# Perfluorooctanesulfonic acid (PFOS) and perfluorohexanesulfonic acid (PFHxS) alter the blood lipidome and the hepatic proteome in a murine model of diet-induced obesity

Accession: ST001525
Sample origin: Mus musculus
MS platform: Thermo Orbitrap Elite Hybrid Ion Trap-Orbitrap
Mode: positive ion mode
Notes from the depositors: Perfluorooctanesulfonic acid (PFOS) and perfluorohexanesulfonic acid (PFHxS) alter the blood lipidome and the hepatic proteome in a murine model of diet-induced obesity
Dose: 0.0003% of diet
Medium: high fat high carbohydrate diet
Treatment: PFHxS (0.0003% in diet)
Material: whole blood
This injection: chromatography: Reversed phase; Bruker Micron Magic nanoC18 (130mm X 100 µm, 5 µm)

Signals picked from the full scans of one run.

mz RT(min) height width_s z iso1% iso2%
716.454 37.87 2.9e3 38 2 77 -
790.490 37.87 2.8e3 60 - - -
628.401 37.87 2.7e3 37 - - -
677.394 37.87 2.7e3 58 - - -
807.571 37.87 2.7e3 113 - - -
672.427 37.87 2.7e3 37 2 61 -
738.467 37.87 2.6e3 24 2 66 -
694.440 37.87 2.6e3 46 2 58 -
760.479 37.87 2.4e3 27 2 71 -
354.337 37.87 2.4e3 77 - - -
832.567 37.87 2.4e3 36 - - -
719.404 37.87 2.3e3 60 - - -
725.468 37.87 2.2e3 27 - - -
650.414 37.87 2.1e3 36 2 97 -
677.916 37.87 2.1e3 42 - - -
814.558 37.87 2.0e3 60 - - -
858.584 37.87 2.0e3 42 - - -
592.874 37.87 2.0e3 62 - - -
587.327 37.87 1.9e3 49 - - -
680.394 37.87 1.8e3 53 - - -
655.314 37.87 1.7e3 158 - - -
681.442 37.87 1.7e3 13 - - -
721.942 37.87 1.7e3 124 - - -
549.073 37.87 1.7e3 120 - - -
528.308 37.87 1.6e3 69 - - -
782.492 37.87 1.6e3 30 - - -
710.952 37.87 1.6e3 36 - - -
620.097 37.87 1.6e3 62 - - -
669.154 37.87 1.5e3 56 - - -
763.593 37.87 1.5e3 43 - - -
835.602 37.87 1.4e3 46 - - -
774.562 37.87 1.4e3 36 - - -
515.086 37.87 1.4e3 57 - - -
639.071 37.87 1.4e3 64 - - -
621.076 37.87 1.3e3 106 - - -
1221.344 37.87 1.3e3 62 1 117 -
487.360 37.87 1.3e3 64 - - -
493.013 37.87 1.2e3 45 - - -
536.967 37.87 1.1e3 64 - - -
457.098 37.94 4.7e3 95 - - -
454.292 37.94 3.0e3 39 - - -
430.888 37.98 1.3e4 14 - - -
432.885 37.98 1.2e4 14 - - -
406.350 37.98 8.6e2 18 - - -
389.305 38.03 2.6e3 29 - - -
436.282 38.03 2.5e3 32 - - -
476.275 38.03 1.3e3 23 - - -
383.026 38.10 2.0e3 110 - - -
363.250 38.10 1.2e3 18 - - -
748.611 38.10 1.0e3 19 - - -
387.272 38.14 1.7e3 11 - - -
699.929 38.14 1.4e3 76 - - -
458.099 38.14 1.2e3 18 - - -
492.034 38.14 9.6e2 32 - - -
468.308 38.18 5.2e3 42 1 46 -
597.132 38.18 1.0e3 18 - - -
531.386 38.18 9.8e2 61 - - -
405.960 38.18 9.8e2 23 - - -
791.560 38.18 9.7e2 24 - - -
733.467 38.18 9.2e2 30 - - -
450.298 38.22 2.2e3 52 - - -
469.137 38.22 1.2e3 33 - - -
393.298 38.22 1.0e3 20 - - -
503.148 38.25 2.6e3 21 - - -
467.159 38.25 1.2e3 16 - - -
768.446 38.25 1.1e3 19 - - -
1186.306 38.30 5.4e3 46 1 103 69
1259.325 38.30 2.6e3 49 1 114 -
800.181 38.30 1.7e3 37 - - -
424.343 38.30 1.2e3 21 - - -
417.039 38.36 4.9e3 16 - - -
711.282 38.40 1.4e4 10 1 35 -
706.326 38.40 4.4e3 10 - - -
689.300 38.40 4.0e3 10 - - -
367.085 38.40 1.6e3 16 - - -
666.925 38.40 1.4e3 33 - - -
713.429 38.40 1.4e3 19 - - -
365.266 38.40 1.3e3 24 - - -
702.407 38.40 1.2e3 42 - - -
697.451 38.40 8.9e2 24 - - -
385.274 38.42 5.6e3 17 1 24 -
636.900 38.42 2.9e3 41 - - -
470.087 38.42 1.9e3 70 - - -
732.965 38.42 1.4e3 19 - - -
658.882 38.42 1.2e3 23 - - -
768.476 38.46 3.1e3 49 2 86 -
699.407 38.46 2.1e3 49 - - -
633.368 38.46 2.0e3 70 - - -
548.274 38.46 1.9e3 47 - - -
1001.572 38.46 1.4e3 41 - - -
724.420 38.46 1.3e3 66 - - -
812.505 38.46 1.3e3 18 - - -
711.453 38.46 1.3e3 20 - - -
743.955 38.46 1.2e3 71 2 110 -
691.416 38.46 1.1e3 59 - - -
957.546 38.46 1.0e3 26 - - -
463.130 38.48 2.5e4 41 1 27 20
489.106 38.48 9.9e3 108 1 18 -
702.438 38.48 8.3e3 36 2 56 -
680.424 38.48 7.7e3 39 2 65 -
658.411 38.48 6.0e3 58 2 75 -
724.451 38.48 6.0e3 55 2 73 -
746.464 38.48 5.0e3 33 2 77 -
614.385 38.48 3.6e3 62 2 68 -
592.372 38.48 3.4e3 41 - - -
448.099 38.48 2.1e3 17 - - -
565.087 38.48 2.1e3 103 - - -
570.360 38.48 2.0e3 56 2 51 -
655.380 38.48 2.0e3 63 2 86 -
721.420 38.48 1.7e3 55 - - -
449.096 38.48 1.6e3 42 - - -
491.085 38.48 1.6e3 14 - - -
473.057 38.48 1.6e3 136 - - -
688.938 38.48 1.6e3 34 - - -
636.368 38.48 1.5e3 21 - - -
787.982 38.48 1.5e3 10 - - -
677.895 38.48 1.4e3 58 - - -
539.276 38.48 1.3e3 16 - - -
644.912 38.48 1.3e3 34 - - -
536.966 38.48 1.3e3 60 - - -
354.632 38.48 1.3e3 26 - - -
680.896 38.48 1.3e3 11 - - -
669.403 38.48 1.3e3 30 - - -
1045.598 38.48 1.2e3 34 - - -
702.908 38.48 1.2e3 20 - - -
1089.625 38.48 1.2e3 25 - - -
716.956 38.48 1.2e3 19 - - -
457.083 38.48 1.1e3 23 - - -
754.977 38.48 1.1e3 35 - - -
712.145 38.48 1.0e3 66 - - -
515.086 38.48 9.9e2 27 - - -
636.399 38.53 5.4e3 60 - - -
355.339 38.53 1.1e3 17 - - -
354.654 38.53 1.0e3 30 - - -
361.273 38.58 4.5e3 15 - - -
524.273 38.58 3.3e3 19 - - -
397.042 38.63 9.5e3 17 1 21 -
381.101 38.63 9.0e3 16 1 15 -
409.293 38.63 1.4e3 21 - - -
473.345 38.63 1.3e3 31 - - -
517.102 38.63 8.0e2 15 - - -
391.152 38.68 1.7e3 10 - - -
354.812 38.68 1.0e3 34 - - -
396.068 38.68 9.8e2 20 - - -
526.291 38.71 5.6e3 18 1 31 -
457.277 38.71 3.5e3 12 - - -
522.117 38.71 1.8e3 39 - - -
487.352 38.71 1.6e3 26 - - -
441.068 38.71 1.1e3 53 - - -
425.110 38.71 8.9e2 34 - - -
508.282 38.75 2.5e3 13 - - -
354.800 38.75 9.2e2 31 - - -
813.519 38.75 8.3e2 23 - - -
530.323 38.78 1.4e3 31 - - -
462.298 38.78 1.4e3 28 - - -
429.319 38.78 1.3e3 31 - - -
355.530 38.78 1.3e3 34 - - -
371.358 38.78 1.1e3 21 - - -
361.060 38.78 9.7e2 37 - - -
492.034 38.78 9.2e2 18 - - -
383.063 38.78 8.6e2 10 - - -
517.370 38.78 8.3e2 25 - - -
480.308 38.81 3.0e3 37 1 31 -
566.320 38.81 2.5e3 61 - - -
569.384 38.81 1.0e3 28 - - -
354.673 38.81 8.7e2 22 - - -
527.332 38.88 1.4e3 34 - - -
502.292 38.91 9.2e3 16 1 27 -
473.076 38.91 4.9e3 125 - - -
484.282 38.91 3.8e3 16 - - -
564.090 38.96 3.6e3 105 - - -
441.240 38.96 1.2e3 13 - - -
455.120 39.00 6.7e3 53 1 24 18
425.288 39.00 3.1e3 56 - - -
399.039 39.00 1.9e3 77 - - -
354.347 39.00 1.8e3 73 - - -
491.085 39.00 1.6e3 21 - - -
355.433 39.00 1.2e3 10 - - -
354.713 39.00 1.1e3 10 - - -
791.561 39.00 1.0e3 15 - - -
354.742 39.00 8.3e2 16 - - -
387.290 39.05 1.8e3 16 - - -
354.620 39.05 1.2e3 34 - - -
399.075 39.05 1.1e3 50 - - -
397.294 39.05 1.1e3 56 - - -
432.191 39.16 2.8e3 12 - - -
700.453 39.16 1.3e3 43 - - -
599.114 39.18 1.4e4 9 1 36 -
563.088 39.18 1.2e4 116 - - -
365.136 39.18 4.2e3 19 - - -
395.099 39.18 2.8e3 72 - - -
554.392 39.18 2.3e3 92 - - -
355.502 39.18 1.2e3 27 - - -
454.292 39.18 1.1e3 32 - - -
515.086 39.18 8.3e2 16 - - -
476.313 39.25 2.7e3 46 - - -
669.416 39.25 1.8e3 15 - - -
423.311 39.25 1.2e3 49 - - -
404.943 39.25 8.9e2 28 - - -
545.078 39.30 9.3e3 224 1 43 -
